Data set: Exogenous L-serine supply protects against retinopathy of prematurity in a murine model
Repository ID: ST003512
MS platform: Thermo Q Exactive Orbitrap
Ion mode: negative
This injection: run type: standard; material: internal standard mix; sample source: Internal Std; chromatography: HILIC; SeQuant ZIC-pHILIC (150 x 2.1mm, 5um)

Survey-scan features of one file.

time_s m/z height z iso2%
740 412.827 5.4e3 - -
742 336.887 2.2e4 - -
742 338.915 1.0e4 - -
742 434.812 9.1e3 - -
742 238.906 8.7e3 - -
742 294.905 6.6e3 - -
742 174.904 6.3e3 - -
743 255.912 3.2e4 - -
743 246.967 1.6e4 - -
743 98.972 1.5e4 - -
743 375.845 1.1e4 - -
743 330.878 1.0e4 - -
743 330.869 9.5e3 - -
743 183.010 8.3e3 - -
743 376.842 6.2e3 - -
743 182.995 5.4e3 - -
744 118.997 3.6e4 - -
744 96.985 2.2e4 - -
744 416.827 1.3e4 - -
744 326.933 7.4e3 - -
744 178.939 6.6e3 - -
746 437.176 3.1e4 1 -
746 168.989 3.0e4 - -
746 414.845 2.8e4 - -
746 278.949 2.3e4 - -
746 256.916 1.5e4 - -
746 512.822 1.5e4 - -
746 436.827 1.2e4 - -
746 376.834 1.0e4 - -
746 266.957 9.4e3 - -
746 372.834 7.4e3 - -
746 352.860 7.2e3 - -
746 323.167 6.9e3 - -
746 196.949 6.9e3 - -
746 298.865 6.6e3 - -
746 534.778 6.2e3 - -
746 574.796 6.1e3 - -
746 514.778 6.0e3 - -
746 554.821 5.6e3 - -
746 192.910 5.6e3 - -
747 156.935 3.3e4 - -
747 274.871 3.0e4 - -
747 487.122 2.0e4 1 -
747 316.876 2.0e4 - -
747 392.856 2.0e4 1 -
747 395.129 1.8e4 1 -
747 501.137 1.7e4 - -
747 238.898 1.6e4 - -
747 434.863 1.4e4 - -
747 534.804 1.2e4 - -
747 401.050 1.2e4 - -
747 118.950 1.2e4 - -
747 515.153 1.2e4 - -
747 297.868 1.1e4 - -
747 476.819 1.1e4 - -
747 428.846 6.8e3 - -
747 337.183 6.5e3 - -
747 214.882 6.4e3 - -
747 428.855 6.3e3 - -
747 228.956 6.2e3 - -
747 390.899 5.9e3 - -
747 572.788 5.5e3 - -
749 315.878 3.3e4 1 -
749 158.924 3.2e4 - -
749 256.909 2.7e4 - -
749 454.837 2.7e4 - -
749 303.082 2.6e4 - -
749 412.881 2.2e4 - -
749 237.901 2.1e4 - -
749 474.811 1.6e4 - -
749 232.901 1.6e4 - -
749 454.812 1.4e4 - -
749 496.793 1.3e4 - -
749 352.889 1.3e4 - -
749 332.889 1.1e4 - -
749 436.801 1.1e4 - -
749 285.072 1.0e4 - -
749 473.106 9.2e3 - -
749 401.059 8.2e3 - -
749 532.840 7.3e3 - -
749 223.045 6.6e3 - -
749 118.917 6.6e3 - -
749 450.837 6.4e3 - -
750 178.883 1.5e4 - -
750 207.011 1.2e4 - -
750 197.894 7.6e3 - -
750 482.101 6.6e3 - -
750 236.917 5.9e3 - -
750 121.020 5.7e3 - -
751 78.390 6.6e3 - -
753 460.027 1.2e4 - -
753 221.991 5.7e3 - -
754 80.964 3.0e4 - -
754 209.029 3.0e4 - -
754 228.920 2.2e4 - -
754 78.970 1.6e4 - -
754 152.926 1.6e4 - -
754 179.018 8.0e3 - -
754 261.049 6.6e3 - -
755 196.927 1.7e4 - -
755 149.008 1.3e4 - -
757 136.961 1.2e4 - -
757 180.520 8.3e3 - -
757 174.905 5.8e3 - -
758 185.901 7.3e3 - -
759 236.909 2.4e4 - -
759 176.950 1.2e4 - -
759 140.009 1.1e4 - -
759 228.000 1.0e4 - -
759 519.993 6.5e3 - -
759 456.845 5.7e3 - -
759 136.990 5.4e3 - -
761 198.982 1.7e4 - -
761 195.904 1.1e4 - -
761 78.945 9.7e3 - -
761 206.018 9.7e3 - -
761 337.034 9.1e3 - -
761 104.034 7.2e3 - -
761 350.899 7.0e3 - -
761 282.007 6.3e3 - -
761 111.007 6.3e3 - -
762 259.021 3.3e4 - -
762 184.984 1.9e4 - -
762 77.027 1.7e4 - -
762 147.028 1.3e4 - -
762 232.923 5.8e3 - -
763 330.891 1.6e4 - -
763 356.989 1.5e4 - -
763 336.876 1.2e4 - -
763 232.892 1.1e4 - -
763 313.003 1.0e4 - -
763 271.924 6.6e3 - -
763 396.842 6.1e3 - -
765 272.913 3.7e4 - -
765 332.880 2.5e4 - -
765 314.869 2.3e4 - -
765 255.902 7.9e3 - -
765 74.023 7.0e3 - -
766 198.864 3.4e4 - -
766 206.836 1.1e4 - -
766 157.326 7.7e3 - -
766 423.150 7.4e3 - -
766 339.903 7.4e3 - -
768 294.885 2.1e4 - -
768 334.869 2.0e4 - -
768 185.867 1.8e4 - -
768 221.992 1.3e4 - -
768 179.881 1.3e4 - -
768 84.768 1.3e4 - -
768 73.028 1.1e4 - -
768 218.912 1.0e4 - -
768 78.390 1.0e4 - -
768 575.268 1.0e4 - -
768 462.344 9.8e3 - -
768 78.391 9.6e3 - -
768 275.087 9.6e3 - -
768 88.496 8.8e3 - -
768 157.327 8.7e3 - -
768 69.924 8.1e3 - -
768 100.690 7.9e3 - -
768 88.498 7.2e3 - -
768 279.692 7.2e3 - -
768 115.587 6.9e3 - -
768 88.888 6.6e3 - -
768 91.717 6.2e3 - -
768 96.696 6.2e3 - -
768 187.234 6.0e3 - -
768 81.144 5.9e3 - -
768 207.864 5.5e3 - -
769 185.891 2.3e4 - -
769 374.852 1.9e4 - -
769 134.914 1.9e4 - -
769 292.894 1.9e4 - -
769 450.790 1.5e4 - -
769 100.959 1.4e4 - -
769 98.937 1.2e4 - -
769 338.853 1.0e4 - -
769 353.984 9.7e3 - -
769 69.923 9.5e3 - -
769 174.894 8.6e3 - -
769 235.169 8.4e3 - -
769 69.922 7.8e3 - -
769 90.522 7.6e3 - -
769 256.889 7.5e3 - -
769 226.551 7.3e3 - -
769 78.360 7.1e3 - -
769 88.495 6.9e3 - -
769 103.998 6.8e3 - -
769 69.897 6.4e3 - -
769 279.232 6.3e3 - -
769 85.099 6.0e3 - -
769 67.638 5.9e3 - -
769 82.982 5.9e3 - -
769 257.239 5.8e3 - -
769 234.879 5.8e3 - -
769 67.031 5.6e3 - -
770 238.878 1.1e4 - -
770 414.835 1.1e4 - -
770 353.986 9.2e3 - -
770 297.767 7.9e3 - -
